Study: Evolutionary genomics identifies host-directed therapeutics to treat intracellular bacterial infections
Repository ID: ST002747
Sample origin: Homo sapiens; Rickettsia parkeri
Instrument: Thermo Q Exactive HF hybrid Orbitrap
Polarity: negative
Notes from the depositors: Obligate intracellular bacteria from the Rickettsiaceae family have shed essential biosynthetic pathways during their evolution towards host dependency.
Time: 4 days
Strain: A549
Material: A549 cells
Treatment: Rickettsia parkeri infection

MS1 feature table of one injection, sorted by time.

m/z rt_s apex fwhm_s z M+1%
646.6147 498 6.0e5 5 1 58
760.6097 498 5.5e5 6 - -
1064.7998 498 3.0e5 11 - -
806.5986 498 8.3e5 5 1 72
1346.9121 498 7.7e5 7 1 24
739.6223 498 6.5e5 5 1 50
755.6513 498 5.0e5 7 - -
840.6501 498 4.6e5 7 1 64
866.6268 498 3.9e5 7 1 65
981.7381 498 2.6e5 6 - -
892.6431 498 1.9e5 6 1 48
1365.8839 498 1.2e6 6 1 80
752.6783 498 2.1e5 5 - -
730.6411 499 1.1e6 9 1 44
696.6082 499 8.1e5 5 - -
1393.9147 499 5.5e5 11 1 85
726.6191 499 4.6e5 6 - -
703.6376 499 3.5e5 6 1 49
761.6113 499 3.1e5 4 - -
814.6345 499 8.7e5 12 - -
887.6926 499 5.8e5 4 - -
671.4464 499 4.8e5 5 2 83
966.7203 499 4.4e5 6 1 53
980.7346 499 4.1e5 5 - -
836.6554 499 3.6e5 6 1 58
820.6097 499 3.2e5 4 1 48
744.6639 499 2.8e5 5 1 59
676.6259 499 1.9e5 5 - -
750.6669 500 9.0e5 6 1 44
860.6755 500 3.1e5 6 1 52
720.6532 501 1.7e6 6 1 50
736.6490 501 5.0e5 4 - -
815.6381 501 4.7e5 12 - -
774.6272 501 3.2e5 5 1 48
870.7055 501 8.5e5 5 1 54
690.6434 501 4.1e5 7 - -
795.6007 501 3.8e5 7 1 46
824.6978 501 2.3e5 5 - -
465.4676 501 1.9e5 6 - -
804.6412 502 6.0e5 6 1 61
677.6216 502 1.4e6 5 1 32
792.6355 502 7.0e5 5 1 51
748.6096 502 4.2e5 5 1 30
999.7088 502 2.6e5 12 - -
731.6384 502 2.3e5 4 - -
867.7056 502 1.8e5 3 1 55
806.6513 502 8.8e5 5 1 61
718.6484 502 8.3e5 5 1 41
864.6506 502 3.8e5 6 1 53
913.7038 502 3.4e5 5 - -
661.6270 502 3.0e5 6 1 60
709.6442 502 3.0e5 5 - -
796.6684 502 1.9e5 5 1 60
1372.9270 503 6.0e5 7 - -
794.5994 503 5.5e5 6 - -
1419.9305 503 4.6e5 13 1 88
958.8090 503 2.7e5 5 1 60
744.5531 503 2.1e5 6 - -
750.6369 503 1.9e5 3 - -
634.6150 503 6.8e5 5 1 48
765.6375 503 4.4e5 6 1 46
740.6426 503 3.8e5 5 1 45
738.6251 503 3.2e5 5 - -
782.6529 503 2.8e5 6 1 46
752.6426 503 2.0e5 4 - -
746.5509 503 1.9e5 5 - -
684.4573 504 3.3e5 5 2 114
704.6574 504 2.1e5 4 - -
933.7335 504 1.8e5 13 - -
678.6435 504 8.4e5 5 1 45
1391.8994 504 6.5e5 8 1 95
301.7931 504 5.9e5 4 - -
787.6428 504 5.1e5 6 1 48
1373.9302 504 2.0e5 5 - -
904.7059 505 1.1e6 6 1 61
933.6881 505 3.5e5 11 1 55
685.4599 505 1.9e5 6 - -
982.7532 505 4.1e5 12 - -
970.7318 505 3.3e5 6 - -
301.7870 505 2.9e5 4 - -
986.7107 505 1.9e5 5 1 70
559.3479 506 2.3e5 17 - -
983.7473 506 5.7e5 7 1 54
939.7197 506 4.0e5 7 1 54
676.6261 506 2.6e5 5 - -
827.6968 506 2.4e5 6 1 57
665.5743 506 2.0e5 4 - -
969.7298 506 5.8e5 6 - -
1038.7365 506 5.7e5 7 1 66
1024.7220 506 4.9e5 7 1 67
959.7019 506 4.2e5 7 1 66
679.6005 506 2.4e5 4 - -
877.6991 506 1.9e5 5 - -
945.7290 506 1.9e5 7 - -
696.6087 507 4.7e5 6 - -
758.4442 507 3.3e5 5 1 40
835.4567 508 3.9e5 5 1 43
818.4668 508 3.1e5 5 - -
878.6648 508 5.4e5 6 1 54
954.7571 508 3.6e5 6 1 52
832.4823 508 3.1e5 5 1 38
854.7098 509 8.8e5 5 1 54
1004.7710 509 7.5e5 5 1 69
726.6180 509 4.8e5 6 - -
1012.7216 509 3.5e5 12 1 59
1331.9026 509 2.5e5 7 1 86
697.4644 509 2.2e5 5 - -
890.6879 509 1.4e6 8 1 64
900.7165 509 1.1e6 6 - -
996.7347 509 4.5e5 5 1 68
998.7033 509 3.3e5 13 - -
893.6893 509 3.2e5 6 - -
852.6508 509 9.9e5 6 1 52
1417.9155 510 5.2e5 9 1 82
1030.7867 510 2.1e5 6 1 73
892.6875 510 6.7e5 6 - -
586.3280 510 2.3e5 13 - -
822.6151 511 1.0e6 12 1 56
980.7779 511 3.6e5 8 1 67
598.5175 511 2.9e5 16 - -
472.2403 511 2.8e5 9 1 30
968.7354 511 2.7e5 13 - -
561.3040 511 2.3e5 13 1 36
394.2630 511 8.6e5 14 1 24
780.5680 511 8.3e5 12 1 61
1357.9182 512 1.1e6 7 1 81
708.5286 512 2.4e5 9 - -
709.6021 513 3.3e5 8 1 46
802.6352 513 2.0e5 5 1 48
1013.7801 513 3.5e5 6 1 82
676.3933 513 1.9e5 14 - -
367.2441 514 5.4e5 14 - -
722.6037 514 2.8e5 6 - -
1379.8999 514 2.3e5 6 - -
369.2409 514 2.1e5 12 - -
699.6274 514 7.9e5 5 1 45
936.6668 514 4.4e5 6 1 52
1446.9515 514 3.0e5 9 - -
712.5757 514 2.4e5 6 1 53
711.5739 514 2.3e5 4 - -
672.6084 514 2.1e5 5 1 40
735.6166 515 7.1e5 8 1 54
738.5913 515 4.4e5 5 1 53
922.6538 515 2.0e5 6 1 51
721.6011 515 5.6e5 8 - -
675.3911 515 3.6e5 15 - -
792.6195 515 3.1e5 4 1 54
716.6686 515 2.7e5 4 - -
633.3440 515 2.4e5 16 - -
1445.9473 516 3.7e5 9 - -
718.6012 516 2.7e5 7 1 51
668.6137 516 1.0e6 4 - -
834.6303 516 7.4e5 4 1 64
962.7604 516 3.6e5 5 1 48
913.6278 516 2.9e5 6 1 63
682.6365 516 2.8e5 5 1 40
1405.9151 516 2.1e5 6 1 74
763.6606 516 2.0e5 4 - -
814.6622 516 1.8e5 5 1 55
669.6168 517 1.6e6 4 1 45
910.6540 517 9.5e5 5 1 52
1039.7960 517 8.4e5 7 1 70
718.6558 517 6.9e5 3 1 18
694.6651 517 5.2e5 3 - -
896.6376 517 3.6e5 5 1 59
706.6368 517 3.3e5 5 - -
992.6569 517 1.9e5 6 1 68
913.4682 517 1.9e5 4 - -
758.6791 517 5.9e5 4 1 48
902.7148 517 4.5e5 6 1 37
642.5976 517 2.6e5 4 1 54
1383.9345 518 9.7e5 6 1 75
816.6705 518 2.1e5 4 - -
717.6521 518 1.5e6 5 - -
809.6175 518 8.6e5 5 - -
879.6693 518 8.5e5 5 - -
874.6928 518 5.0e5 5 - -
980.7383 518 2.9e5 4 - -
750.6636 518 2.6e5 4 - -
652.6260 518 1.5e6 5 1 42
901.7101 518 9.1e5 6 - -
674.6460 518 7.6e5 4 - -
1320.9055 518 5.6e5 6 - -
922.4036 518 3.8e5 5 1 72
761.6311 518 3.8e5 9 - -
1479.2903 518 3.3e5 4 1 40
805.4263 518 3.0e5 5 1 44
798.3960 519 4.2e5 6 1 48
747.6149 519 3.0e5 8 - -
824.4456 519 2.2e5 4 - -
806.6266 519 2.0e5 10 - -
732.6636 519 1.5e6 5 1 42
878.6662 519 1.4e6 5 - -
741.6379 519 1.1e6 5 1 47
884.7216 519 1.0e6 5 1 62
762.6258 519 7.7e5 6 1 58
790.6548 519 6.7e5 5 1 54
1065.8116 519 3.9e5 9 1 88
1334.2445 519 3.1e5 4 1 64
875.6960 519 2.9e5 4 - -
810.6191 519 2.9e5 5 - -
876.6929 519 2.9e5 4 - -
966.7244 519 2.6e5 4 - -
881.7230 519 2.0e5 4 - -
981.7430 519 1.9e5 4 - -
808.6145 520 1.4e6 5 - -
1367.9003 520 1.2e6 7 1 91
1319.9020 520 9.0e5 6 - -
650.6359 520 7.0e5 6 1 20
914.7244 520 6.8e5 6 1 57
776.6398 520 4.7e5 4 1 48
880.6761 520 4.7e5 6 - -
1478.2864 520 3.6e5 5 - -
838.7145 520 2.6e5 6 1 56
872.6399 520 2.3e5 18 - -
766.6573 520 2.2e5 4 - -
715.6212 520 2.2e5 7 1 66
749.6433 520 2.2e5 4 - -
1471.9641 520 2.0e5 9 - -
1358.2894 520 2.0e5 5 1 94
822.4413 520 1.6e6 5 1 43
704.6576 520 9.6e5 6 - -
672.4567 520 5.7e5 4 2 58
725.6502 520 4.9e5 5 1 36
926.7244 520 4.2e5 7 1 62
744.6170 520 2.7e5 7 - -
1321.9094 520 2.6e5 7 - -
481.4902 520 2.1e5 6 - -
708.3120 520 1.9e5 5 - -
413.2911 520 1.9e5 13 - -
808.4259 521 1.1e6 5 1 37
940.7391 521 5.3e5 7 1 75
900.7055 521 3.4e5 7 - -
425.2911 521 2.0e5 9 - -
724.6470 521 6.4e5 6 - -
701.6584 521 4.3e5 4 - -
914.7861 521 3.7e5 6 1 78
728.5572 521 3.0e5 8 1 69
988.8365 521 2.3e5 6 1 81
746.5980 521 1.8e5 3 - -
718.6738 522 1.3e6 5 1 48
788.6456 522 1.2e6 6 1 60
301.7898 522 1.2e6 6 - -
705.6609 522 4.5e5 8 1 38
1010.7849 522 3.9e5 4 2 76
1409.9551 522 3.7e5 7 1 125
974.8238 522 3.7e5 6 1 93
946.7922 522 2.9e5 5 - -
739.6669 522 5.7e5 3 1 31
301.7937 522 5.6e5 4 - -
960.8077 522 4.9e5 5 1 74
401.2908 522 4.1e5 378 - -
970.7487 522 2.5e5 6 - -
343.2478 522 2.3e5 7 - -
760.5148 522 2.3e5 10 - -
397.2262 522 2.1e5 8 - -
710.4716 522 1.9e5 4 - -
1477.9170 522 1.9e5 6 - -
632.6358 523 2.3e5 9 - -
1372.7413 523 2.5e5 5 - -
919.7149 523 2.1e5 5 1 55
988.7757 524 6.2e5 6 1 66
342.9839 524 3.9e5 7 - -
343.2347 524 3.2e5 7 - -
1456.9126 524 2.9e5 7 - -
342.9972 524 2.8e5 7 2 40
938.7600 524 2.8e5 6 - -
223.0279 524 2.2e5 5 - -
1475.9134 524 3.5e5 8 1 119
1443.9307 524 2.6e5 8 1 130
686.9693 525 2.6e5 6 - -
917.7440 525 2.9e5 9 - -
1410.8820 525 1.9e5 4 - -
1457.9167 525 1.9e5 7 - -
916.7399 526 5.3e5 8 - -
942.7565 526 3.8e5 7 1 61
903.7277 526 2.2e5 7 1 35
944.7310 527 3.5e5 6 1 64
928.7408 527 3.0e5 7 1 62
1402.9622 527 2.1e5 7 - -
876.7087 527 1.9e5 5 1 56
964.7759 527 1.9e5 9 - -
698.4721 528 1.2e6 7 2 79
1448.9668 528 1.1e6 9 - -
1501.9319 528 4.1e5 8 1 94
710.6244 528 2.8e5 6 - -
890.7244 528 1.9e5 6 1 76
1436.9018 528 1.9e5 6 1 75
1469.9482 528 1.9e5 8 1 81
349.4878 529 2.6e5 7 2 41
349.7386 529 2.2e5 7 - -
349.5014 529 1.9e5 7 2 45
1482.9275 529 2.9e5 7 1 79
418.3258 529 2.3e5 20 - -
1435.8979 529 2.3e5 6 - -
1504.9159 529 2.0e5 8 1 85
1006.7851 530 2.0e5 6 1 70
1447.9612 530 1.4e6 11 - -
812.6557 530 1.3e6 6 1 60
894.6553 530 2.4e5 12 - -
739.6553 530 2.2e5 9 1 41
838.6712 532 8.6e5 6 1 52
369.2409 532 2.3e5 15 - -
714.6461 532 8.3e5 6 1 27
711.6709 533 4.8e5 5 1 27
1359.9337 533 1.4e6 7 1 81
1528.9536 533 2.2e5 7 1 72
696.6532 533 6.5e5 5 1 43
710.6679 534 9.8e5 5 - -
711.4803 534 5.9e5 6 2 84
1381.9157 534 2.5e5 6 1 83
633.3440 534 2.0e5 13 1 57
842.6658 534 9.7e5 5 1 53
738.6455 534 5.1e5 5 - -
686.6234 534 3.7e5 6 1 56
1527.9501 534 2.9e5 6 - -
880.6813 534 1.9e5 5 1 59
781.5705 535 3.7e5 14 - -
706.6744 535 2.3e5 4 - -
301.7938 535 4.6e5 2 - -
680.6572 536 1.1e6 5 - -
1407.9316 536 1.0e6 7 1 81
1436.9696 536 3.2e5 8 - -
675.3908 536 3.2e5 14 - -
692.4723 536 3.1e5 5 2 70
626.5484 536 2.2e5 15 - -
1389.9626 536 2.0e5 7 - -
683.6320 536 8.4e5 6 - -
1474.9839 537 5.2e5 10 - -
666.6418 537 7.8e5 6 1 48
681.6607 537 5.3e5 5 1 26
1472.9661 537 4.8e5 7 - -
1033.8062 537 2.3e5 5 1 41
676.3930 537 1.9e5 12 - -
508.3499 537 5.7e5 15 1 41
663.6435 537 4.6e5 5 - -
684.6355 537 4.2e5 5 1 24
706.6556 537 2.7e5 3 - -
367.2440 538 5.9e5 16 - -
982.7903 538 4.3e5 6 1 68
822.6169 538 8.8e5 12 1 65
394.2629 538 7.3e5 16 - -
1473.9781 538 6.7e5 11 - -
662.6463 538 3.9e5 5 - -
1032.8023 538 3.2e5 6 - -
751.6591 538 2.0e5 7 - -
932.7348 539 1.5e6 5 1 61
752.6797 539 8.3e5 6 1 58
984.7636 539 6.1e5 7 1 71
1471.9622 539 5.9e5 7 - -
970.7497 539 5.0e5 6 1 65
738.6639 539 4.5e5 4 1 75
746.6798 539 4.3e5 5 1 59
776.6406 539 2.8e5 5 1 44
724.9899 539 1.8e5 8 2 50
852.6434 539 1.8e5 4 - -
728.6318 539 8.4e5 5 1 53
692.6572 539 7.4e5 6 - -
1014.7367 539 2.1e5 4 1 55
559.3478 539 2.0e5 7 - -
1000.7219 539 2.0e5 5 1 71
705.4804 539 1.9e5 5 2 72
782.5700 539 1.9e5 12 1 40
918.7191 540 1.1e6 5 1 62
780.5676 540 6.8e5 14 - -
705.6525 540 6.9e5 5 - -
1433.9468 540 5.5e5 6 1 88
1008.8028 540 2.7e5 6 1 62
598.5173 540 2.3e5 13 - -
961.7203 540 2.2e5 5 1 70
689.6578 540 1.9e5 6 - -
1026.7380 541 2.0e5 7 1 70
395.2657 541 1.9e5 14 - -
1040.7525 541 2.2e5 6 1 67
1499.9934 541 1.9e5 8 1 78
944.7343 542 1.5e6 6 1 67
706.6753 542 4.0e5 6 - -
1369.9158 542 2.1e5 7 1 108
941.7343 542 1.9e5 4 1 59
1347.9334 542 1.4e6 7 1 91
686.4715 543 8.8e5 7 2 86
1437.9905 544 8.8e5 6 1 71
880.6816 544 3.2e5 5 1 52
846.4980 544 2.8e5 3 - -
1505.9501 544 2.5e5 6 - -
1485.9447 544 2.1e5 11 - -
860.5118 545 2.0e5 4 - -
892.6825 545 4.4e5 13 1 52
1503.9442 545 4.3e5 9 - -
720.6159 545 2.1e5 8 - -
350.0053 546 5.9e5 7 - -
737.6313 546 4.8e5 7 - -
723.6150 546 3.4e5 8 1 66
403.3067 546 3.2e5 49 - -
1484.9428 546 2.7e5 10 - -
882.6963 546 2.0e5 9 - -
301.7933 546 1.0e6 6 - -
350.2421 546 6.7e5 8 2 21
1504.9507 546 3.9e5 8 - -
1025.8281 546 1.9e5 6 - -
